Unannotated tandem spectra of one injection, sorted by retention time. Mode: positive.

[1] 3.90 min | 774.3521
|| m/z || intensidade ||
|| 203.0687 || 12 ||
|| 227.0997 || 19 ||
|| 231.0590 || 28 ||
|| 273.0671 || 12 ||
|| 326.1708 || 16 ||
|| 327.1784 || 10 ||
|| 388.0989 || 100 ||
|| 389.1002 || 22 ||
|| 473.1862 || 44 ||
|| 474.1888 || 9 ||
|| 501.1817 || 93 ||
|| 502.1871 || 23 ||
|| 503.1840 || 8 ||
|| 542.3196 || 12 ||
|| 572.2183 || 65 ||
|| 573.2244 || 21 ||
|| 643.2561 || 22 ||
|| 644.2617 || 9 ||

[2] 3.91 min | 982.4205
|| m/z || intensidade ||
|| 150.0569 || 8 ||
|| 389.1464 || 11 ||
|| 407.1598 || 28 ||
|| 408.1573 || 11 ||
|| 542.2925 || 23 ||
|| 576.2607 || 16 ||
|| 704.3240 || 32 ||
|| 705.3208 || 11 ||
|| 798.2997 || 9 ||
|| 833.3649 || 33 ||
|| 834.3689 || 15 ||
|| 860.8849 || 11 ||
|| 861.1443 || 24 ||
|| 861.3873 || 35 ||
|| 861.6348 || 26 ||
|| 861.8920 || 24 ||
|| 862.1484 || 12 ||
|| 982.4183 || 100 ||

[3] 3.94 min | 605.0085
|| m/z || intensidade ||
|| 86.0942 || 11 ||
|| 129.1014 || 13 ||
|| 187.1039 || 12 ||
|| 203.1376 || 17 ||
|| 226.1185 || 24 ||
|| 229.1164 || 20 ||
|| 229.1572 || 13 ||
|| 263.1353 || 23 ||
|| 326.1802 || 11 ||
|| 386.1746 || 13 ||
|| 491.2372 || 12 ||
|| 565.9987 || 13 ||
|| 566.6481 || 15 ||
|| 602.3259 || 14 ||
|| 602.8015 || 20 ||
|| 603.3185 || 17 ||
|| 603.3524 || 17 ||
|| 605.0076 || 100 ||

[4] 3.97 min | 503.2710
|| m/z || intensidade ||
|| 120.0784 || 32 ||
|| 136.0758 || 31 ||
|| 159.0917 || 31 ||
|| 169.0975 || 31 ||
|| 186.1232 || 21 ||
|| 197.0908 || 55 ||
|| 201.1214 || 100 ||
|| 202.1265 || 22 ||
|| 214.1197 || 40 ||
|| 229.1201 || 41 ||
|| 230.0754 || 36 ||
|| 288.1993 || 32 ||
|| 329.1457 || 77 ||
|| 343.1573 || 32 ||
|| 397.2096 || 55 ||
|| 417.2441 || 50 ||
|| 451.2293 || 50 ||
|| 503.2687 || 32 ||

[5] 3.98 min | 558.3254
|| m/z || intensidade ||
|| 120.0774 || 43 ||
|| 173.1276 || 45 ||
|| 185.0925 || 42 ||
|| 187.1080 || 36 ||
|| 201.1218 || 68 ||
|| 215.1385 || 100 ||
|| 217.1338 || 61 ||
|| 223.1080 || 35 ||
|| 229.1526 || 45 ||
|| 231.1696 || 35 ||
|| 245.1263 || 63 ||
|| 302.1305 || 53 ||
|| 314.1687 || 42 ||
|| 332.1573 || 57 ||
|| 415.2514 || 82 ||
|| 417.2474 || 32 ||
|| 427.2381 || 61 ||
|| 445.2434 || 59 ||

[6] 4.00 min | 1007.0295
|| m/z || intensidade ||
|| 389.1801 || 5 ||
|| 428.2506 || 4 ||
|| 473.2383 || 7 ||
|| 532.2653 || 5 ||
|| 539.2461 || 5 ||
|| 562.3232 || 6 ||
|| 585.2913 || 5 ||
|| 586.3092 || 4 ||
|| 615.3391 || 3 ||
|| 644.3236 || 6 ||
|| 645.2755 || 6 ||
|| 796.4266 || 4 ||
|| 845.1404 || 4 ||
|| 861.3706 || 6 ||
|| 1003.5557 || 5 ||
|| 1004.9570 || 5 ||
|| 1005.5256 || 17 ||
|| 1007.0283 || 100 ||

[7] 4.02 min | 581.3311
|| m/z || intensidade ||
|| 129.1012 || 20 ||
|| 166.0849 || 9 ||
|| 186.1250 || 15 ||
|| 205.1015 || 9 ||
|| 215.1369 || 19 ||
|| 226.1241 || 22 ||
|| 229.1550 || 9 ||
|| 233.1502 || 33 ||
|| 243.1356 || 12 ||
|| 386.1816 || 13 ||
|| 491.7314 || 10 ||
|| 510.7718 || 9 ||
|| 517.3274 || 12 ||
|| 543.9746 || 10 ||
|| 544.2975 || 12 ||
|| 570.3181 || 8 ||
|| 579.7532 || 17 ||
|| 581.3301 || 100 ||

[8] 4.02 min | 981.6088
|| m/z || intensidade ||
|| 215.1349 || 12 ||
|| 229.1562 || 5 ||
|| 270.2175 || 5 ||
|| 384.1796 || 8 ||
|| 440.2266 || 7 ||
|| 473.2347 || 5 ||
|| 495.2153 || 8 ||
|| 539.2586 || 9 ||
|| 672.2822 || 5 ||
|| 680.4150 || 5 ||
|| 843.6222 || 5 ||
|| 844.1188 || 5 ||
|| 861.1234 || 7 ||
|| 871.9185 || 5 ||
|| 871.9929 || 7 ||
|| 978.5053 || 7 ||
|| 979.3604 || 5 ||
|| 981.6090 || 100 ||

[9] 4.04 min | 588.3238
|| m/z || intensidade ||
|| 120.0799 || 69 ||
|| 199.1761 || 12 ||
|| 201.1275 || 17 ||
|| 215.1402 || 21 ||
|| 229.1141 || 23 ||
|| 229.1525 || 15 ||
|| 231.0954 || 20 ||
|| 233.1631 || 100 ||
|| 261.1587 || 73 ||
|| 344.1471 || 15 ||
|| 344.1779 || 39 ||
|| 390.2034 || 15 ||
|| 457.2666 || 23 ||
|| 460.2554 || 20 ||
|| 515.7852 || 15 ||
|| 529.7854 || 22 ||
|| 573.3386 || 47 ||
|| 588.3247 || 51 ||

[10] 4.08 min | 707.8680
|| m/z || intensidade ||
|| 231.1686 || 27 ||
|| 280.1647 || 15 ||
|| 284.1939 || 18 ||
|| 413.2378 || 52 ||
|| 414.2401 || 19 ||
|| 415.2543 || 100 ||
|| 416.2553 || 28 ||
|| 537.2924 || 16 ||
|| 549.2657 || 21 ||
|| 562.3231 || 30 ||
|| 583.7844 || 23 ||
|| 584.2823 || 23 ||
|| 592.7842 || 46 ||
|| 640.3223 || 42 ||
|| 640.8275 || 14 ||
|| 649.3177 || 18 ||
|| 649.8307 || 16 ||
|| 707.8666 || 92 ||

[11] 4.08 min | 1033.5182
|| m/z || intensidade ||
|| 249.1185 || 3 ||
|| 406.1910 || 4 ||
|| 414.2047 || 3 ||
|| 497.2391 || 6 ||
|| 628.3311 || 46 ||
|| 629.3325 || 13 ||
|| 630.3368 || 3 ||
|| 631.2868 || 3 ||
|| 675.2959 || 4 ||
|| 741.4111 || 19 ||
|| 742.4092 || 4 ||
|| 756.3691 || 3 ||
|| 780.7457 || 3 ||
|| 803.3478 || 12 ||
|| 902.4216 || 19 ||
|| 903.4225 || 7 ||
|| 904.4305 || 4 ||
|| 1033.5146 || 100 ||

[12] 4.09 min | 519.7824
|| m/z || intensidade ||
|| 120.0788 || 23 ||
|| 132.1001 || 63 ||
|| 136.0746 || 35 ||
|| 166.0846 || 42 ||
|| 199.1804 || 22 ||
|| 215.1374 || 100 ||
|| 233.1503 || 24 ||
|| 235.1169 || 24 ||
|| 243.1317 || 27 ||
|| 243.1724 || 20 ||
|| 258.1588 || 20 ||
|| 263.1385 || 19 ||
|| 265.1133 || 18 ||
|| 279.1670 || 45 ||
|| 287.1327 || 28 ||
|| 293.1138 || 72 ||
|| 398.1645 || 60 ||
|| 399.1679 || 23 ||

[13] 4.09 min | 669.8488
|| m/z || intensidade ||
|| 120.0831 || 24 ||
|| 166.0839 || 17 ||
|| 263.1365 || 100 ||
|| 264.1400 || 37 ||
|| 279.1332 || 14 ||
|| 293.1114 || 16 ||
|| 313.1511 || 18 ||
|| 323.1728 || 24 ||
|| 363.1705 || 13 ||
|| 539.2439 || 23 ||
|| 585.2950 || 20 ||
|| 586.3000 || 16 ||
|| 587.3085 || 21 ||
|| 656.3958 || 14 ||
|| 666.8555 || 16 ||
|| 667.3480 || 29 ||
|| 667.3976 || 22 ||
|| 667.8411 || 44 ||

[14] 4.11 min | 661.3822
|| m/z || intensidade ||
|| 101.0690 || 23 ||
|| 120.0810 || 16 ||
|| 143.1164 || 17 ||
|| 171.1113 || 22 ||
|| 185.0901 || 26 ||
|| 201.1254 || 11 ||
|| 215.1391 || 67 ||
|| 231.1102 || 11 ||
|| 231.1695 || 12 ||
|| 248.1370 || 22 ||
|| 280.1638 || 16 ||
|| 298.1788 || 18 ||
|| 299.1693 || 100 ||
|| 300.1724 || 23 ||
|| 362.2062 || 23 ||
|| 415.2543 || 55 ||
|| 416.2552 || 13 ||
|| 446.2342 || 20 ||

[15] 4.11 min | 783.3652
|| m/z || intensidade ||
|| 183.1490 || 57 ||
|| 211.1398 || 24 ||
|| 229.1548 || 22 ||
|| 243.1358 || 14 ||
|| 258.1079 || 19 ||
|| 283.1219 || 14 ||
|| 318.1818 || 22 ||
|| 369.1394 || 100 ||
|| 370.1426 || 28 ||
|| 415.2323 || 79 ||
|| 416.2388 || 19 ||
|| 466.1923 || 66 ||
|| 484.2071 || 13 ||
|| 544.2592 || 13 ||
|| 551.2778 || 27 ||
|| 579.2792 || 29 ||
|| 760.8035 || 17 ||
|| 781.4196 || 13 ||

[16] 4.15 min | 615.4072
|| m/z || intensidade ||
|| 86.0949 || 11 ||
|| 120.0771 || 9 ||
|| 129.1013 || 87 ||
|| 159.0868 || 10 ||
|| 159.1109 || 10 ||
|| 166.0836 || 10 ||
|| 197.1277 || 10 ||
|| 225.1232 || 100 ||
|| 235.1067 || 16 ||
|| 242.1878 || 38 ||
|| 243.1343 || 87 ||
|| 243.1688 || 16 ||
|| 260.1955 || 81 ||
|| 261.2007 || 14 ||
|| 356.2162 || 37 ||
|| 373.2794 || 21 ||
|| 485.2484 || 13 ||
|| 615.4113 || 66 ||

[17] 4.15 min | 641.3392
|| m/z || intensidade ||
|| 120.0811 || 10 ||
|| 132.1024 || 20 ||
|| 136.0758 || 11 ||
|| 187.1051 || 9 ||
|| 212.1402 || 9 ||
|| 215.1363 || 11 ||
|| 229.1547 || 22 ||
|| 263.1385 || 100 ||
|| 264.1399 || 27 ||
|| 323.1713 || 10 ||
|| 399.2234 || 15 ||
|| 413.2440 || 10 ||
|| 415.1957 || 14 ||
|| 501.2778 || 10 ||
|| 534.3185 || 20 ||
|| 585.2927 || 11 ||
|| 586.3023 || 10 ||
|| 639.3099 || 12 ||

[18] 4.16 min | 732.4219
|| m/z || intensidade ||
|| 120.0779 || 28 ||
|| 171.1125 || 31 ||
|| 173.1289 || 16 ||
|| 201.1218 || 30 ||
|| 215.1369 || 25 ||
|| 263.1395 || 22 ||
|| 280.1728 || 26 ||
|| 298.1746 || 55 ||
|| 318.1787 || 27 ||
|| 370.2057 || 18 ||
|| 415.2527 || 100 ||
|| 416.2604 || 29 ||
|| 489.2840 || 17 ||
|| 517.2695 || 17 ||
|| 562.3229 || 36 ||
|| 615.3486 || 21 ||
|| 730.4208 || 16 ||
|| 732.4166 || 26 ||

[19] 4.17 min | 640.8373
|| m/z || intensidade ||
|| 228.1301 || 9 ||
|| 229.1544 || 41 ||
|| 230.1568 || 13 ||
|| 235.1106 || 6 ||
|| 263.1375 || 100 ||
|| 264.1403 || 7 ||
|| 286.1339 || 6 ||
|| 293.1041 || 5 ||
|| 298.1397 || 5 ||
|| 323.1811 || 7 ||
|| 399.2226 || 7 ||
|| 413.2371 || 6 ||
|| 497.7591 || 5 ||
|| 501.2585 || 7 ||
|| 533.3124 || 6 ||
|| 585.2998 || 14 ||
|| 615.3212 || 12 ||
|| 637.7668 || 5 ||

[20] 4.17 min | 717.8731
|| m/z || intensidade ||
|| 86.0986 || 6 ||
|| 227.1735 || 5 ||
|| 228.1355 || 9 ||
|| 229.1181 || 5 ||
|| 229.1534 || 12 ||
|| 233.1628 || 7 ||
|| 243.1322 || 5 ||
|| 263.1385 || 100 ||
|| 264.1415 || 14 ||
|| 318.1443 || 12 ||
|| 323.1724 || 7 ||
|| 358.1565 || 7 ||
|| 489.2629 || 7 ||
|| 561.8875 || 5 ||
|| 585.2979 || 31 ||
|| 604.5657 || 6 ||
|| 642.9190 || 5 ||
|| 714.8547 || 5 ||

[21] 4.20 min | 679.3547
|| m/z || intensidade ||
|| 202.0773 || 16 ||
|| 263.1371 || 38 ||
|| 265.1469 || 12 ||
|| 280.1759 || 13 ||
|| 298.1129 || 14 ||
|| 313.1616 || 12 ||
|| 344.1767 || 14 ||
|| 366.1317 || 22 ||
|| 415.2678 || 15 ||
|| 416.2600 || 12 ||
|| 429.2385 || 11 ||
|| 519.9448 || 14 ||
|| 585.3075 || 12 ||
|| 596.2980 || 11 ||
|| 666.0989 || 11 ||
|| 676.3138 || 13 ||
|| 677.3512 || 14 ||
|| 679.3621 || 100 ||

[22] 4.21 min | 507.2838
|| m/z || intensidade ||
|| 86.0959 || 9 ||
|| 120.0790 || 10 ||
|| 166.0858 || 9 ||
|| 183.1105 || 12 ||
|| 200.1378 || 100 ||
|| 201.1199 || 13 ||
|| 201.1405 || 7 ||
|| 228.1317 || 66 ||
|| 229.1146 || 13 ||
|| 229.1449 || 11 ||
|| 279.1682 || 25 ||
|| 280.1706 || 7 ||
|| 302.1510 || 21 ||
|| 303.1536 || 10 ||
|| 329.1418 || 8 ||
|| 341.2170 || 25 ||
|| 342.2186 || 8 ||
|| 376.1901 || 11 ||

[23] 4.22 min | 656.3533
|| m/z || intensidade ||
|| 120.0787 || 92 ||
|| 136.0780 || 26 ||
|| 145.0634 || 26 ||
|| 215.1350 || 27 ||
|| 230.0745 || 77 ||
|| 262.1220 || 38 ||
|| 288.1589 || 28 ||
|| 318.1776 || 26 ||
|| 349.1515 || 59 ||
|| 377.1504 || 100 ||
|| 378.1468 || 28 ||
|| 463.2316 || 25 ||
|| 490.2236 || 50 ||
|| 503.2429 || 30 ||
|| 534.2604 || 27 ||
|| 592.8627 || 42 ||
|| 653.3148 || 27 ||
|| 654.3122 || 25 ||

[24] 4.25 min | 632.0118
|| m/z || intensidade ||
|| 129.0999 || 29 ||
|| 166.0829 || 15 ||
|| 201.1227 || 11 ||
|| 212.1071 || 11 ||
|| 229.1555 || 56 ||
|| 263.1390 || 25 ||
|| 270.1747 || 14 ||
|| 279.1674 || 14 ||
|| 356.2190 || 11 ||
|| 357.1767 || 31 ||
|| 372.1877 || 11 ||
|| 402.7055 || 13 ||
|| 439.2286 || 10 ||
|| 565.2603 || 15 ||
|| 629.4173 || 22 ||
|| 629.9333 || 16 ||
|| 630.2968 || 13 ||
|| 632.0076 || 100 ||

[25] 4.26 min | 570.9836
|| m/z || intensidade ||
|| 86.0945 || 54 ||
|| 120.0797 || 44 ||
|| 129.1011 || 86 ||
|| 136.0729 || 26 ||
|| 166.0841 || 30 ||
|| 199.1834 || 40 ||
|| 201.1214 || 38 ||
|| 223.1099 || 23 ||
|| 227.1734 || 24 ||
|| 229.1570 || 24 ||
|| 230.1481 || 25 ||
|| 245.1268 || 65 ||
|| 258.1440 || 100 ||
|| 265.1530 || 60 ||
|| 343.2320 || 36 ||
|| 362.2026 || 29 ||
|| 522.9637 || 28 ||
|| 539.2939 || 34 ||

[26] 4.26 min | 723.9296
|| m/z || intensidade ||
|| 120.0773 || 16 ||
|| 187.1460 || 28 ||
|| 229.1531 || 57 ||
|| 251.1072 || 12 ||
|| 300.1974 || 11 ||
|| 316.1479 || 100 ||
|| 317.1493 || 16 ||
|| 401.2464 || 14 ||
|| 426.2755 || 13 ||
|| 427.2712 || 12 ||
|| 429.2334 || 59 ||
|| 509.8127 || 57 ||
|| 510.3170 || 22 ||
|| 598.3228 || 14 ||
|| 638.3297 || 18 ||
|| 712.0206 || 11 ||
|| 722.3597 || 12 ||
|| 723.9330 || 46 ||

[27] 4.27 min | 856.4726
|| m/z || intensidade ||
|| 245.1175 || 11 ||
|| 263.1334 || 11 ||
|| 264.1436 || 16 ||
|| 378.1100 || 10 ||
|| 541.2723 || 17 ||
|| 594.3077 || 11 ||
|| 612.2960 || 43 ||
|| 617.8104 || 12 ||
|| 636.3129 || 13 ||
|| 650.3513 || 14 ||
|| 725.3775 || 18 ||
|| 726.3849 || 23 ||
|| 780.3360 || 10 ||
|| 811.3546 || 10 ||
|| 834.3283 || 11 ||
|| 853.9429 || 16 ||
|| 854.4020 || 15 ||
|| 856.4732 || 100 ||

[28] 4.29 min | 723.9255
|| m/z || intensidade ||
|| 86.0947 || 20 ||
|| 118.0846 || 15 ||
|| 187.1437 || 100 ||
|| 212.1020 || 35 ||
|| 215.1389 || 64 ||
|| 229.1579 || 23 ||
|| 230.1613 || 21 ||
|| 316.1500 || 54 ||
|| 317.1770 || 19 ||
|| 429.2306 || 15 ||
|| 444.2140 || 16 ||
|| 509.8212 || 16 ||
|| 637.6260 || 23 ||
|| 694.3895 || 16 ||
|| 713.0578 || 25 ||
|| 713.7322 || 16 ||
|| 722.3527 || 16 ||
|| 723.9281 || 16 ||

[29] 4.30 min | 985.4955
|| m/z || intensidade ||
|| 136.0747 || 13 ||
|| 365.1998 || 11 ||
|| 409.3137 || 9 ||
|| 415.2012 || 33 ||
|| 416.2003 || 25 ||
|| 458.2217 || 100 ||
|| 459.2223 || 20 ||
|| 521.2715 || 9 ||
|| 571.3136 || 17 ||
|| 620.3365 || 9 ||
|| 659.3472 || 10 ||
|| 677.2140 || 9 ||
|| 861.3952 || 10 ||
|| 877.8797 || 8 ||
|| 923.0074 || 9 ||
|| 924.0294 || 11 ||
|| 973.7316 || 11 ||
|| 985.4910 || 85 ||

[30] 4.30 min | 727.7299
|| m/z || intensidade ||
|| 120.0780 || 3 ||
|| 187.1434 || 100 ||
|| 188.1464 || 9 ||
|| 215.1389 || 42 ||
|| 216.1399 || 4 ||
|| 229.1178 || 4 ||
|| 262.1155 || 3 ||
|| 330.1657 || 16 ||
|| 331.1701 || 3 ||
|| 349.1506 || 5 ||
|| 377.1418 || 6 ||
|| 387.1898 || 4 ||
|| 436.7691 || 5 ||
|| 490.2257 || 3 ||
|| 573.2628 || 3 ||
|| 591.2791 || 6 ||
|| 721.7292 || 3 ||
|| 727.7281 || 35 ||

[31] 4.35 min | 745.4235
|| m/z || intensidade ||
|| 159.0895 || 14 ||
|| 202.0825 || 16 ||
|| 255.1485 || 22 ||
|| 269.1606 || 15 ||
|| 272.1748 || 100 ||
|| 273.1757 || 17 ||
|| 287.1732 || 30 ||
|| 297.1538 || 43 ||
|| 300.1692 || 28 ||
|| 315.1643 || 60 ||
|| 428.2517 || 15 ||
|| 446.2599 || 36 ||
|| 473.2451 || 14 ||
|| 483.2341 || 21 ||
|| 501.2438 || 31 ||
|| 596.3168 || 19 ||
|| 614.3301 || 24 ||
|| 745.4254 || 82 ||

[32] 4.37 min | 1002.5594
|| m/z || intensidade ||
|| 373.1893 || 10 ||
|| 428.2548 || 10 ||
|| 486.2697 || 10 ||
|| 487.2747 || 12 ||
|| 517.2941 || 11 ||
|| 630.3826 || 9 ||
|| 669.3336 || 14 ||
|| 687.3460 || 17 ||
|| 764.4073 || 11 ||
|| 782.4143 || 40 ||
|| 783.4208 || 38 ||
|| 800.4314 || 26 ||
|| 801.4444 || 16 ||
|| 816.4474 || 12 ||
|| 895.5020 || 15 ||
|| 913.5201 || 22 ||
|| 914.5181 || 19 ||
|| 1002.5640 || 100 ||

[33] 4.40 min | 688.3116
|| m/z || intensidade ||
|| 104.0506 || 15 ||
|| 159.0917 || 100 ||
|| 160.0941 || 16 ||
|| 212.0992 || 8 ||
|| 229.1524 || 10 ||
|| 240.0968 || 65 ||
|| 272.1763 || 9 ||
|| 290.1322 || 13 ||
|| 295.1389 || 18 ||
|| 301.1557 || 32 ||
|| 302.1565 || 11 ||
|| 318.1256 || 27 ||
|| 318.1825 || 23 ||
|| 319.1830 || 8 ||
|| 371.1389 || 43 ||
|| 529.2233 || 21 ||
|| 557.2200 || 33 ||
|| 558.2167 || 14 ||

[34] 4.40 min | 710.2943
|| m/z || intensidade ||
|| 120.0789 || 25 ||
|| 136.0751 || 14 ||
|| 137.0763 || 13 ||
|| 159.0908 || 17 ||
|| 171.1107 || 16 ||
|| 186.1221 || 15 ||
|| 187.1389 || 15 ||
|| 201.1229 || 25 ||
|| 229.1147 || 15 ||
|| 236.1104 || 20 ||
|| 318.1876 || 17 ||
|| 429.2425 || 14 ||
|| 510.1335 || 15 ||
|| 597.2058 || 32 ||
|| 598.2155 || 14 ||
|| 608.1508 || 16 ||
|| 708.0684 || 19 ||
|| 710.2938 || 100 ||

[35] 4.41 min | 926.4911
|| m/z || intensidade ||
|| 279.1353 || 18 ||
|| 375.2058 || 8 ||
|| 438.2302 || 11 ||
|| 632.3415 || 14 ||
|| 644.8356 || 8 ||
|| 662.8482 || 8 ||
|| 669.2638 || 9 ||
|| 835.4274 || 12 ||
|| 844.6325 || 9 ||
|| 874.4496 || 8 ||
|| 891.4675 || 12 ||
|| 892.9985 || 9 ||
|| 922.0118 || 100 ||
|| 923.0151 || 72 ||
|| 923.4539 || 15 ||
|| 924.0186 || 21 ||
|| 924.4836 || 8 ||
|| 924.9728 || 13 ||

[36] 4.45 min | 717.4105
|| m/z || intensidade ||
|| 229.1581 || 22 ||
|| 263.1426 || 18 ||
|| 302.1606 || 17 ||
|| 341.2215 || 15 ||
|| 358.2101 || 27 ||
|| 359.1785 || 38 ||
|| 359.2356 || 14 ||
|| 440.2164 || 13 ||
|| 444.2636 || 17 ||
|| 458.2454 || 15 ||
|| 471.3140 || 20 ||
|| 472.2573 || 23 ||
|| 472.2943 || 16 ||
|| 571.3241 || 18 ||
|| 600.3364 || 21 ||
|| 652.3570 || 16 ||
|| 715.3776 || 19 ||
|| 717.4082 || 100 ||

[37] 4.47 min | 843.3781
|| m/z || intensidade ||
|| 153.0662 || 26 ||
|| 415.2587 || 27 ||
|| 469.7533 || 23 ||
|| 509.2943 || 24 ||
|| 615.8535 || 24 ||
|| 735.9294 || 22 ||
|| 741.9197 || 26 ||
|| 758.8914 || 25 ||
|| 787.6712 || 25 ||
|| 806.2217 || 23 ||
|| 815.1100 || 25 ||
|| 832.3616 || 23 ||
|| 839.4520 || 23 ||
|| 840.4083 || 26 ||
|| 840.9382 || 29 ||
|| 841.4085 || 35 ||
|| 841.4766 || 45 ||
|| 843.3726 || 100 ||

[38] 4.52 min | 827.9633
|| m/z || intensidade ||
|| 316.1490 || 33 ||
|| 323.1609 || 14 ||
|| 429.2295 || 17 ||
|| 500.2733 || 43 ||
|| 501.2704 || 23 ||
|| 552.3353 || 21 ||
|| 614.3303 || 16 ||
|| 615.3375 || 15 ||
|| 663.3552 || 17 ||
|| 713.3806 || 23 ||
|| 730.3856 || 12 ||
|| 750.1041 || 12 ||
|| 762.4108 || 18 ||
|| 762.9283 || 16 ||
|| 763.4099 || 23 ||
|| 784.0872 || 14 ||
|| 826.4369 || 12 ||
|| 827.9742 || 100 ||

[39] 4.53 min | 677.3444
|| m/z || intensidade ||
|| 120.0794 || 31 ||
|| 130.0629 || 38 ||
|| 159.0936 || 20 ||
|| 202.0817 || 70 ||
|| 321.1517 || 19 ||
|| 331.1396 || 42 ||
|| 332.1165 || 19 ||
|| 349.1541 || 92 ||
|| 448.2168 || 33 ||
|| 564.3063 || 78 ||
|| 566.3060 || 26 ||
|| 576.8062 || 25 ||
|| 661.3596 || 20 ||
|| 668.3420 || 29 ||
|| 668.8240 || 30 ||
|| 674.9134 || 24 ||
|| 675.2990 || 21 ||
|| 677.3375 || 100 ||

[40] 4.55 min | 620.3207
|| m/z || intensidade ||
|| 120.0784 || 24 ||
|| 175.0594 || 12 ||
|| 207.1138 || 100 ||
|| 208.1117 || 16 ||
|| 214.1166 || 16 ||
|| 215.1378 || 17 ||
|| 235.1071 || 83 ||
|| 288.2064 || 12 ||
|| 329.1458 || 17 ||
|| 330.1442 || 13 ||
|| 335.1765 || 12 ||
|| 340.1471 || 20 ||
|| 417.2389 || 19 ||
|| 503.2677 || 15 ||
|| 563.2419 || 13 ||
|| 564.3140 || 19 ||
|| 565.3134 || 13 ||
|| 620.3264 || 31 ||

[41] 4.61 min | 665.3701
|| m/z || intensidade ||
|| 120.0793 || 21 ||
|| 136.0719 || 16 ||
|| 173.1287 || 100 ||
|| 174.1289 || 12 ||
|| 201.1240 || 63 ||
|| 213.0829 || 12 ||
|| 288.1459 || 12 ||
|| 312.1543 || 12 ||
|| 325.1090 || 12 ||
|| 352.7127 || 13 ||
|| 428.2814 || 39 ||
|| 443.2469 || 22 ||
|| 589.7877 || 15 ||
|| 591.3393 || 18 ||
|| 592.3593 || 18 ||
|| 636.8406 || 19 ||
|| 645.3439 || 21 ||
|| 665.3633 || 19 ||

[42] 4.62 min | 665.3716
|| m/z || intensidade ||
|| 120.0813 || 12 ||
|| 173.1283 || 100 ||
|| 174.1312 || 10 ||
|| 201.1228 || 77 ||
|| 240.1292 || 12 ||
|| 243.1286 || 12 ||
|| 312.1530 || 17 ||
|| 332.1608 || 9 ||
|| 428.2819 || 39 ||
|| 443.2477 || 10 ||
|| 488.2564 || 10 ||
|| 570.2913 || 9 ||
|| 591.3425 || 26 ||
|| 592.3639 || 8 ||
|| 631.3300 || 8 ||
|| 646.3463 || 11 ||
|| 659.3610 || 11 ||
|| 665.3647 || 13 ||

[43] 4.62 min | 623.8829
|| m/z || intensidade ||
|| 120.0798 || 26 ||
|| 142.0896 || 8 ||
|| 185.1639 || 14 ||
|| 207.1157 || 10 ||
|| 215.1375 || 14 ||
|| 263.1502 || 9 ||
|| 302.1438 || 9 ||
|| 369.2137 || 8 ||
|| 422.2780 || 10 ||
|| 527.8466 || 9 ||
|| 544.1054 || 12 ||
|| 566.1157 || 10 ||
|| 573.6595 || 9 ||
|| 579.0791 || 10 ||
|| 583.2270 || 9 ||
|| 617.5937 || 11 ||
|| 622.0277 || 100 ||
|| 622.1052 || 12 ||

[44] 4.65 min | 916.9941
|| m/z || intensidade ||
|| 136.0744 || 25 ||
|| 159.0917 || 20 ||
|| 204.0838 || 37 ||
|| 223.0993 || 23 ||
|| 229.1548 || 35 ||
|| 263.1351 || 20 ||
|| 561.9625 || 19 ||
|| 613.3422 || 21 ||
|| 702.0541 || 21 ||
|| 776.5793 || 23 ||
|| 806.0142 || 23 ||
|| 827.8680 || 23 ||
|| 847.7740 || 23 ||
|| 860.4520 || 23 ||
|| 879.3922 || 29 ||
|| 901.3862 || 28 ||
|| 903.4254 || 24 ||
|| 916.9896 || 100 ||

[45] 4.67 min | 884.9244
|| m/z || intensidade ||
|| 202.0766 || 13 ||
|| 215.1373 || 12 ||
|| 229.1534 || 40 ||
|| 326.2086 || 20 ||
|| 356.9542 || 12 ||
|| 530.2895 || 16 ||
|| 627.5342 || 13 ||
|| 745.6182 || 12 ||
|| 772.3906 || 13 ||
|| 794.7172 || 13 ||
|| 796.8815 || 17 ||
|| 797.3867 || 31 ||
|| 806.6861 || 15 ||
|| 814.3994 || 12 ||
|| 832.4177 || 12 ||
|| 832.8958 || 22 ||
|| 861.6630 || 12 ||
|| 884.9256 || 100 ||

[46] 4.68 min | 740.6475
|| m/z || intensidade ||
|| 104.0528 || 31 ||
|| 246.0888 || 100 ||
|| 315.1105 || 42 ||
|| 333.1254 || 64 ||
|| 349.1547 || 44 ||
|| 417.2589 || 28 ||
|| 449.3888 || 26 ||
|| 462.1856 || 65 ||
|| 463.1682 || 29 ||
|| 480.1907 || 46 ||
|| 551.2569 || 38 ||
|| 564.3026 || 84 ||
|| 579.2615 || 30 ||
|| 586.6010 || 26 ||
|| 611.3120 || 59 ||
|| 733.8588 || 39 ||
|| 734.3671 || 73 ||
|| 734.8529 || 32 ||

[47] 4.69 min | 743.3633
|| m/z || intensidade ||
|| 189.0820 || 13 ||
|| 201.0695 || 18 ||
|| 246.0875 || 29 ||
|| 288.2038 || 11 ||
|| 333.1217 || 25 ||
|| 334.1226 || 12 ||
|| 417.2426 || 13 ||
|| 435.1759 || 16 ||
|| 448.2301 || 11 ||
|| 462.1728 || 14 ||
|| 480.1911 || 24 ||
|| 564.3116 || 31 ||
|| 677.3205 || 14 ||
|| 678.3211 || 16 ||
|| 734.3475 || 28 ||
|| 734.8693 || 12 ||
|| 741.1445 || 12 ||
|| 743.3665 || 100 ||

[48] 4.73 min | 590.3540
|| m/z || intensidade ||
|| 120.0780 || 34 ||
|| 200.1467 || 31 ||
|| 201.1229 || 24 ||
|| 212.1019 || 30 ||
|| 228.1356 || 35 ||
|| 229.1181 || 77 ||
|| 280.1646 || 20 ||
|| 297.1812 || 19 ||
|| 313.2305 || 34 ||
|| 325.1800 || 21 ||
|| 341.2155 || 20 ||
|| 342.2008 || 84 ||
|| 343.2050 || 25 ||
|| 345.2115 || 23 ||
|| 440.2899 || 30 ||
|| 441.2651 || 25 ||
|| 442.2650 || 100 ||
|| 509.2684 || 30 ||

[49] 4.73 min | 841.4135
|| m/z || intensidade ||
|| 86.0958 || 6 ||
|| 104.0580 || 6 ||
|| 213.1662 || 8 ||
|| 331.1380 || 6 ||
|| 349.1503 || 15 ||
|| 448.2253 || 9 ||
|| 449.2187 || 6 ||
|| 565.7775 || 8 ||
|| 616.3192 || 6 ||
|| 703.8633 || 14 ||
|| 704.3678 || 6 ||
|| 732.8888 || 7 ||
|| 741.3663 || 6 ||
|| 745.3790 || 14 ||
|| 830.9518 || 7 ||
|| 838.4273 || 7 ||
|| 839.4427 || 7 ||
|| 841.4092 || 100 ||

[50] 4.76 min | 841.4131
|| m/z || intensidade ||
|| 202.0836 || 12 ||
|| 228.1361 || 11 ||
|| 258.1089 || 14 ||
|| 276.1207 || 14 ||
|| 347.1577 || 32 ||
|| 349.1544 || 13 ||
|| 448.2265 || 16 ||
|| 449.2233 || 12 ||
|| 494.2867 || 11 ||
|| 616.3246 || 10 ||
|| 675.4078 || 11 ||
|| 703.8627 || 17 ||
|| 772.3693 || 13 ||
|| 796.9011 || 10 ||
|| 797.3944 || 17 ||
|| 797.9026 || 11 ||
|| 839.1201 || 12 ||
|| 841.4106 || 100 ||

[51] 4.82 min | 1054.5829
|| m/z || intensidade ||
|| 242.1480 || 10 ||
|| 355.2253 || 14 ||
|| 484.2690 || 14 ||
|| 505.2615 || 11 ||
|| 518.2927 || 25 ||
|| 519.2968 || 17 ||
|| 631.3788 || 31 ||
|| 636.3537 || 11 ||
|| 647.3446 || 33 ||
|| 661.3420 || 11 ||
|| 760.4252 || 33 ||
|| 761.4269 || 13 ||
|| 835.7706 || 11 ||
|| 896.4864 || 11 ||
|| 923.4944 || 36 ||
|| 924.4926 || 17 ||
|| 1036.5614 || 12 ||
|| 1054.5828 || 100 ||

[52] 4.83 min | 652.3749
|| m/z || intensidade ||
|| 86.0960 || 15 ||
|| 212.0995 || 15 ||
|| 229.1527 || 100 ||
|| 246.0865 || 23 ||
|| 280.1649 || 19 ||
|| 314.1530 || 13 ||
|| 359.1689 || 22 ||
|| 360.1824 || 17 ||
|| 440.2857 || 14 ||
|| 442.2614 || 60 ||
|| 444.2580 || 16 ||
|| 458.2442 || 23 ||
|| 472.2545 || 38 ||
|| 509.2680 || 17 ||
|| 542.2269 || 15 ||
|| 571.3251 || 65 ||
|| 572.3318 || 21 ||
|| 622.3530 || 16 ||

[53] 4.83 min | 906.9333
|| m/z || intensidade ||
|| 159.0929 || 7 ||
|| 189.0890 || 8 ||
|| 280.1511 || 7 ||
|| 347.1531 || 9 ||
|| 399.2620 || 9 ||
|| 682.3595 || 13 ||
|| 708.7424 || 9 ||
|| 740.2065 || 10 ||
|| 755.9220 || 8 ||
|| 843.3767 || 7 ||
|| 849.8357 || 9 ||
|| 862.9072 || 12 ||
|| 899.4042 || 9 ||
|| 902.9053 || 8 ||
|| 904.4439 || 13 ||
|| 904.9403 || 11 ||
|| 905.1533 || 10 ||
|| 906.9317 || 100 ||

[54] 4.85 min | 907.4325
|| m/z || intensidade ||
|| 169.1970 || 11 ||
|| 246.0921 || 8 ||
|| 333.1200 || 10 ||
|| 426.2810 || 9 ||
|| 473.0460 || 8 ||
|| 676.0657 || 7 ||
|| 705.8608 || 8 ||
|| 760.0521 || 7 ||
|| 760.9769 || 8 ||
|| 769.3818 || 8 ||
|| 840.3903 || 7 ||
|| 871.3233 || 7 ||
|| 884.1557 || 7 ||
|| 898.4158 || 9 ||
|| 904.8447 || 7 ||
|| 904.9512 || 14 ||
|| 905.5156 || 9 ||
|| 907.4297 || 100 ||

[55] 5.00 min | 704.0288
|| m/z || intensidade ||
|| 120.0821 || 39 ||
|| 132.1020 || 12 ||
|| 157.0604 || 23 ||
|| 174.0839 || 56 ||
|| 202.0808 || 60 ||
|| 229.1517 || 85 ||
|| 230.1601 || 14 ||
|| 300.1897 || 17 ||
|| 331.1377 || 24 ||
|| 349.1509 || 43 ||
|| 448.2186 || 39 ||
|| 586.8102 || 13 ||
|| 659.8242 || 13 ||
|| 660.3577 || 22 ||
|| 697.6815 || 13 ||
|| 698.0280 || 16 ||
|| 698.3504 || 15 ||
|| 704.0289 || 100 ||

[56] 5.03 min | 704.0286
|| m/z || intensidade ||
|| 120.0802 || 31 ||
|| 174.0874 || 35 ||
|| 202.0811 || 60 ||
|| 229.1543 || 67 ||
|| 235.1063 || 14 ||
|| 331.1397 || 32 ||
|| 339.2882 || 12 ||
|| 349.1483 || 81 ||
|| 350.1509 || 25 ||
|| 448.2148 || 33 ||
|| 517.3013 || 15 ||
|| 637.0059 || 15 ||
|| 660.3519 || 26 ||
|| 660.8531 || 17 ||
|| 668.3232 || 13 ||
|| 697.6954 || 15 ||
|| 698.0129 || 22 ||
|| 704.0308 || 100 ||

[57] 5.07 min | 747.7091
|| m/z || intensidade ||
|| 201.0751 || 11 ||
|| 246.0895 || 49 ||
|| 315.1049 || 12 ||
|| 333.1275 || 24 ||
|| 334.1316 || 10 ||
|| 435.1647 || 14 ||
|| 436.1823 || 9 ||
|| 452.2018 || 8 ||
|| 462.1869 || 11 ||
|| 481.1859 || 8 ||
|| 579.2513 || 11 ||
|| 604.5475 || 7 ||
|| 659.7172 || 9 ||
|| 660.8564 || 8 ||
|| 735.7004 || 9 ||
|| 741.6974 || 7 ||
|| 742.0304 || 13 ||
|| 747.7074 || 100 ||

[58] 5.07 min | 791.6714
|| m/z || intensidade ||
|| 203.1319 || 30 ||
|| 221.1129 || 28 ||
|| 603.5267 || 51 ||
|| 605.5450 || 100 ||
|| 606.5483 || 52 ||
|| 672.8696 || 24 ||
|| 699.6167 || 25 ||
|| 701.0564 || 22 ||
|| 717.8768 || 23 ||
|| 737.1523 || 24 ||
|| 752.9079 || 23 ||
|| 765.4310 || 27 ||
|| 782.9199 || 26 ||
|| 788.7996 || 33 ||
|| 789.7435 || 62 ||
|| 789.8927 || 32 ||
|| 790.0787 || 37 ||
|| 791.6712 || 95 ||

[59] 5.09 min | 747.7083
|| m/z || intensidade ||
|| 104.0495 || 10 ||
|| 246.0907 || 38 ||
|| 315.1160 || 8 ||
|| 333.1196 || 21 ||
|| 452.1879 || 9 ||
|| 462.1769 || 11 ||
|| 480.1925 || 9 ||
|| 579.2654 || 7 ||
|| 660.3550 || 13 ||
|| 703.3676 || 21 ||
|| 704.3804 || 7 ||
|| 716.8939 || 7 ||
|| 719.8681 || 6 ||
|| 741.3715 || 8 ||
|| 741.7041 || 13 ||
|| 742.0413 || 11 ||
|| 742.3694 || 13 ||
|| 747.7065 || 100 ||

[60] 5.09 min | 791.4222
|| m/z || intensidade ||
|| 187.0664 || 12 ||
|| 279.1420 || 11 ||
|| 292.1260 || 11 ||
|| 449.2139 || 11 ||
|| 505.2206 || 12 ||
|| 522.1562 || 11 ||
|| 603.5320 || 19 ||
|| 604.5381 || 22 ||
|| 605.5469 || 100 ||
|| 606.5511 || 11 ||
|| 754.8969 || 13 ||
|| 761.9108 || 16 ||
|| 781.3893 || 11 ||
|| 787.9570 || 15 ||
|| 788.6136 || 13 ||
|| 789.0674 || 13 ||
|| 789.7150 || 11 ||
|| 791.4157 || 83 ||

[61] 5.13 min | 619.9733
|| m/z || intensidade ||
|| 84.0419 || 71 ||
|| 87.0560 || 94 ||
|| 104.0531 || 92 ||
|| 120.0799 || 79 ||
|| 129.0700 || 70 ||
|| 133.0831 || 66 ||
|| 173.1271 || 79 ||
|| 250.1767 || 72 ||
|| 261.1022 || 60 ||
|| 288.2076 || 100 ||
|| 341.1826 || 60 ||
|| 459.2343 || 68 ||
|| 549.4843 || 66 ||
|| 564.3140 || 65 ||
|| 590.7664 || 92 ||
|| 592.3229 || 64 ||
|| 600.7473 || 73 ||
|| 617.5428 || 82 ||

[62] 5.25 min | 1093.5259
|| m/z || intensidade ||
|| 107.9654 || 8 ||
|| 197.0809 || 8 ||
|| 204.0891 || 8 ||
|| 209.0765 || 7 ||
|| 615.7820 || 7 ||
|| 655.2455 || 8 ||
|| 668.5395 || 7 ||
|| 753.9093 || 10 ||
|| 833.4663 || 9 ||
|| 851.6748 || 8 ||
|| 920.5118 || 9 ||
|| 921.4801 || 11 ||
|| 937.0077 || 9 ||
|| 978.1149 || 12 ||
|| 1009.1286 || 11 ||
|| 1030.2371 || 9 ||
|| 1078.4850 || 9 ||
|| 1093.5221 || 100 ||

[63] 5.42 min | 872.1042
|| m/z || intensidade ||
|| 120.0780 || 12 ||
|| 166.0549 || 9 ||
|| 260.1063 || 16 ||
|| 263.1452 || 10 ||
|| 295.2147 || 9 ||
|| 345.1936 || 11 ||
|| 373.1841 || 9 ||
|| 395.7156 || 11 ||
|| 504.2279 || 10 ||
|| 516.7985 || 10 ||
|| 619.6945 || 9 ||
|| 750.9393 || 10 ||
|| 757.5655 || 11 ||
|| 772.1136 || 11 ||
|| 823.3946 || 12 ||
|| 826.4656 || 10 ||
|| 833.4832 || 9 ||
|| 872.1013 || 100 ||

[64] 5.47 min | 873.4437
|| m/z || intensidade ||
|| 175.0891 || 6 ||
|| 203.0861 || 12 ||
|| 215.1356 || 5 ||
|| 261.1132 || 10 ||
|| 345.1957 || 16 ||
|| 346.1981 || 7 ||
|| 373.1915 || 29 ||
|| 374.1962 || 5 ||
|| 428.2418 || 8 ||
|| 504.2237 || 11 ||
|| 619.2825 || 8 ||
|| 705.3043 || 6 ||
|| 730.3779 || 5 ||
|| 748.3702 || 5 ||
|| 804.4009 || 6 ||
|| 831.9427 || 9 ||
|| 871.4307 || 100 ||
|| 871.7713 || 90 ||

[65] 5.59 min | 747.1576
|| m/z || intensidade ||
|| 129.1009 || 8 ||
|| 136.0772 || 17 ||
|| 137.0772 || 13 ||
|| 182.0816 || 100 ||
|| 184.0669 || 13 ||
|| 249.1575 || 11 ||
|| 258.1459 || 24 ||
|| 283.1273 || 50 ||
|| 494.2745 || 10 ||
|| 602.3622 || 8 ||
|| 605.5530 || 22 ||
|| 607.5486 || 10 ||
|| 614.8962 || 8 ||
|| 719.7122 || 8 ||
|| 724.3547 || 12 ||
|| 743.4089 || 13 ||
|| 743.6740 || 15 ||
|| 743.9124 || 8 ||

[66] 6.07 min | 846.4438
|| m/z || intensidade ||
|| 119.0846 || 30 ||
|| 135.0779 || 16 ||
|| 181.1123 || 6 ||
|| 229.1168 || 5 ||
|| 246.0941 || 5 ||
|| 281.1397 || 10 ||
|| 415.2106 || 82 ||
|| 416.2139 || 25 ||
|| 417.2157 || 8 ||
|| 437.1924 || 100 ||
|| 544.9734 || 5 ||
|| 572.9860 || 5 ||
|| 716.3599 || 5 ||
|| 738.8932 || 6 ||
|| 741.3468 || 5 ||
|| 764.8510 || 5 ||
|| 827.3958 || 5 ||
|| 844.3625 || 5 ||

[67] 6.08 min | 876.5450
|| m/z || intensidade ||
|| 84.0516 || 8 ||
|| 129.1012 || 8 ||
|| 184.0816 || 11 ||
|| 187.1431 || 15 ||
|| 187.1792 || 10 ||
|| 264.2677 || 30 ||
|| 265.2782 || 9 ||
|| 282.2786 || 50 ||
|| 343.1989 || 14 ||
|| 438.1844 || 8 ||
|| 444.3225 || 12 ||
|| 445.3402 || 18 ||
|| 462.2530 || 8 ||
|| 462.3426 || 100 ||
|| 463.3462 || 31 ||
|| 500.3033 || 10 ||
|| 533.7708 || 8 ||
|| 722.3959 || 13 ||

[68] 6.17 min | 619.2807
|| m/z || intensidade ||
|| 105.0712 || 8 ||
|| 107.0810 || 8 ||
|| 110.0690 || 13 ||
|| 137.1381 || 9 ||
|| 175.1448 || 7 ||
|| 228.1015 || 8 ||
|| 283.0192 || 100 ||
|| 284.0152 || 11 ||
|| 337.2739 || 52 ||
|| 338.2768 || 13 ||
|| 361.2807 || 25 ||
|| 393.9762 || 9 ||
|| 416.1699 || 8 ||
|| 477.9785 || 9 ||
|| 549.8854 || 8 ||
|| 550.4950 || 8 ||
|| 563.1923 || 9 ||
|| 619.2767 || 22 ||

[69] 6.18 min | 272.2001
|| m/z || intensidade ||
|| 129.0719 || 4 ||
|| 130.0649 || 8 ||
|| 144.0417 || 5 ||
|| 145.0483 || 4 ||
|| 159.0681 || 100 ||
|| 160.0710 || 20 ||
|| 161.0424 || 4 ||
|| 168.0801 || 5 ||
|| 172.0747 || 64 ||
|| 173.0778 || 12 ||
|| 184.0746 || 36 ||
|| 185.0791 || 5 ||
|| 186.0894 || 14 ||
|| 190.9595 || 6 ||
|| 198.0911 || 6 ||
|| 229.1375 || 3 ||
|| 270.1848 || 7 ||
|| 272.1999 || 95 ||

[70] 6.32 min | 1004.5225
|| m/z || intensidade ||
|| 136.0742 || 22 ||
|| 267.1136 || 11 ||
|| 283.1283 || 72 ||
|| 284.1299 || 18 ||
|| 295.1131 || 25 ||
|| 414.1685 || 100 ||
|| 415.1732 || 22 ||
|| 513.2365 || 34 ||
|| 701.3027 || 14 ||
|| 866.4682 || 14 ||
|| 866.8028 || 19 ||
|| 867.1369 || 12 ||
|| 867.4749 || 12 ||
|| 910.4878 || 20 ||
|| 965.1768 || 11 ||
|| 965.5105 || 13 ||
|| 998.5156 || 13 ||
|| 1004.5212 || 25 ||

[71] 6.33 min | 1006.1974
|| m/z || intensidade ||
|| 136.0749 || 25 ||
|| 283.1278 || 83 ||
|| 295.1093 || 11 ||
|| 343.1973 || 18 ||
|| 414.1679 || 100 ||
|| 415.1731 || 17 ||
|| 513.2363 || 33 ||
|| 701.2767 || 10 ||
|| 857.4041 || 11 ||
|| 866.4672 || 12 ||
|| 866.8027 || 13 ||
|| 910.4756 || 9 ||
|| 910.8104 || 10 ||
|| 964.8278 || 18 ||
|| 965.1642 || 12 ||
|| 965.4948 || 16 ||
|| 1004.1866 || 17 ||
|| 1004.5258 || 22 ||

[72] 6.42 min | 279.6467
|| m/z || intensidade ||
|| 98.9819 || 18 ||
|| 103.0001 || 15 ||
|| 104.1085 || 26 ||
|| 118.9141 || 17 ||
|| 124.9998 || 82 ||
|| 133.1022 || 15 ||
|| 154.9375 || 16 ||
|| 162.9430 || 20 ||
|| 172.9502 || 16 ||
|| 180.9573 || 31 ||
|| 181.0250 || 21 ||
|| 184.0722 || 100 ||
|| 198.9639 || 15 ||
|| 216.9768 || 18 ||
|| 228.9935 || 16 ||
|| 240.1008 || 47 ||
|| 246.9865 || 26 ||
|| 257.1062 || 24 ||

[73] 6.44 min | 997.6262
|| m/z || intensidade ||
|| 184.0729 || 39 ||
|| 185.0769 || 3 ||
|| 337.2705 || 3 ||
|| 502.3284 || 2 ||
|| 520.3380 || 100 ||
|| 521.3416 || 25 ||
|| 522.3413 || 5 ||
|| 542.3214 || 3 ||

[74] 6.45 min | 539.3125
|| m/z || intensidade ||
|| 104.1071 || 5 ||
|| 146.9809 || 41 ||
|| 184.0743 || 7 ||
|| 240.0975 || 6 ||
|| 241.1018 || 3 ||
|| 337.2720 || 30 ||
|| 338.2722 || 4 ||
|| 359.2483 || 7 ||
|| 371.1780 || 5 ||
|| 371.6687 || 2 ||
|| 473.2111 || 3 ||
|| 483.2465 || 100 ||
|| 484.2503 || 8 ||
|| 499.2128 || 3 ||
|| 502.3321 || 2 ||
|| 510.2803 || 3 ||
|| 521.3516 || 2 ||
|| 539.3118 || 35 ||

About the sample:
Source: Homo sapiens
Instrument: maXis
Sample: clinical group: cystic fibrosis; extract: ethyl acetate and methanol; material: sputum; method: Bruker maXis Impact II, C18 reversed-phase LC-MS/MS
Title: Longitudinal CF Sputum Samples
Accession: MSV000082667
